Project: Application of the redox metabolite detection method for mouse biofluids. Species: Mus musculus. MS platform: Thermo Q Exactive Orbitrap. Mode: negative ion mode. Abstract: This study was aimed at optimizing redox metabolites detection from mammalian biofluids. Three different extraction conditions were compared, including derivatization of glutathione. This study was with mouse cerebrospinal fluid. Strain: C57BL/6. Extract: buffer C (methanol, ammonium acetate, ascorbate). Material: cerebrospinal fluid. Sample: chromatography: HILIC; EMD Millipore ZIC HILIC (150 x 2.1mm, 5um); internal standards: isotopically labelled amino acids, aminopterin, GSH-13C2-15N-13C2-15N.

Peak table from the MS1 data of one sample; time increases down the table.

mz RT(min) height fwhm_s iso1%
403.875 19.15 3.5e4 3 -
576.803 19.15 3.4e4 12 -
735.752 19.15 3.1e4 9 -
495.834 19.15 3.1e4 9 -
629.787 19.15 2.8e4 13 -
159.066 19.15 2.1e4 9 -
580.814 19.15 2.0e4 9 -
503.823 19.17 3.6e4 9 -
609.791 19.17 3.2e4 14 -
601.800 19.17 2.7e4 6 -
303.902 19.18 4.2e4 12 -
788.738 19.18 4.1e4 12 -
821.721 19.18 3.3e4 11 -
548.815 19.18 3.2e4 8 -
682.771 19.18 3.1e4 15 -
515.831 19.18 2.9e4 9 -
654.785 19.18 2.9e4 11 -
578.815 19.18 2.7e4 8 -
351.891 19.18 2.3e4 6 -
813.732 19.18 2.2e4 8 -
674.782 19.18 2.2e4 14 -
694.770 19.18 2.1e4 6 -
662.772 19.20 3.1e4 10 -
684.781 19.20 2.1e4 21 -
110.025 19.20 2.0e5 65 -
93.019 19.20 3.2e4 9 -
874.704 19.20 3.1e4 6 -
127.040 19.20 2.7e4 15 -
223.134 19.20 2.0e4 5 -
389.878 19.23 3.7e4 5 -
894.702 19.23 3.2e4 14 -
333.899 19.23 3.1e4 9 -
462.849 19.23 2.5e4 12 -
852.719 19.23 2.5e4 8 -
800.733 19.23 2.4e4 6 -
684.111 19.23 2.1e4 3 -
830.727 19.25 2.4e4 12 -
780.747 19.25 2.2e4 6 -
789.742 19.28 5.1e4 20 -
719.099 19.28 2.6e4 15 -
790.077 19.30 2.8e4 8 -
82.975 19.30 2.2e4 8 -
909.037 19.33 4.2e4 6 112
898.711 19.33 4.0e4 18 -
417.856 19.33 3.7e4 3 -
162.967 19.33 3.5e4 8 -
93.019 19.33 3.3e4 12 -
100.989 19.33 3.2e4 6 -
754.755 19.33 3.0e4 8 -
693.766 19.33 2.1e4 3 58
394.965 19.35 4.9e4 5 -
966.016 19.35 8.7e4 47 -
873.717 19.35 7.7e4 32 -
825.399 19.35 3.8e4 6 -
194.082 19.35 3.8e4 336 -
984.179 19.35 2.6e4 15 -
96.009 19.35 2.5e4 6 -
249.171 19.35 2.3e4 4 -
183.103 19.35 2.2e4 38 -
860.720 19.38 6.2e4 33 -
213.186 19.38 4.2e4 32 -
122.962 19.38 3.5e4 9 -
127.076 19.38 3.2e4 32 -
93.019 19.38 3.1e4 8 -
294.919 19.38 2.3e4 21 -
206.960 19.38 2.2e4 6 -
280.942 19.38 2.2e4 6 -
131.071 19.38 2.0e4 81 -
895.707 19.40 5.9e4 32 -
951.694 19.40 4.1e4 6 -
122.972 19.40 3.4e4 11 -
228.916 19.40 3.2e4 7 -
168.013 19.40 2.8e4 6 -
169.123 19.40 2.8e4 11 -
333.899 19.40 2.1e4 6 -
838.396 19.43 8.7e4 24 -
124.972 19.43 7.6e4 36 -
122.972 19.43 6.1e4 9 -
158.989 19.43 4.1e4 47 -
88.040 19.43 3.2e4 228 -
112.040 19.43 2.8e4 11 -
166.040 19.43 2.7e4 6 -
334.880 19.43 2.2e4 8 -
155.071 19.43 2.1e4 9 -
908.706 19.45 2.0e5 48 -
266.929 19.45 1.1e5 47 -
82.975 19.45 8.2e4 11 -
99.009 19.45 8.0e4 8 -
306.922 19.45 7.6e4 47 -
162.953 19.45 6.9e4 17 -
122.963 19.45 6.0e4 14 -
754.422 19.45 3.6e4 11 72
548.829 19.45 3.5e4 13 -
206.939 19.45 3.4e4 6 -
580.814 19.45 3.1e4 15 -
145.123 19.45 3.0e4 30 -
418.866 19.45 2.5e4 4 -
950.692 19.48 1.4e5 47 -
480.853 19.48 1.0e5 32 -
732.095 19.48 1.0e5 47 -
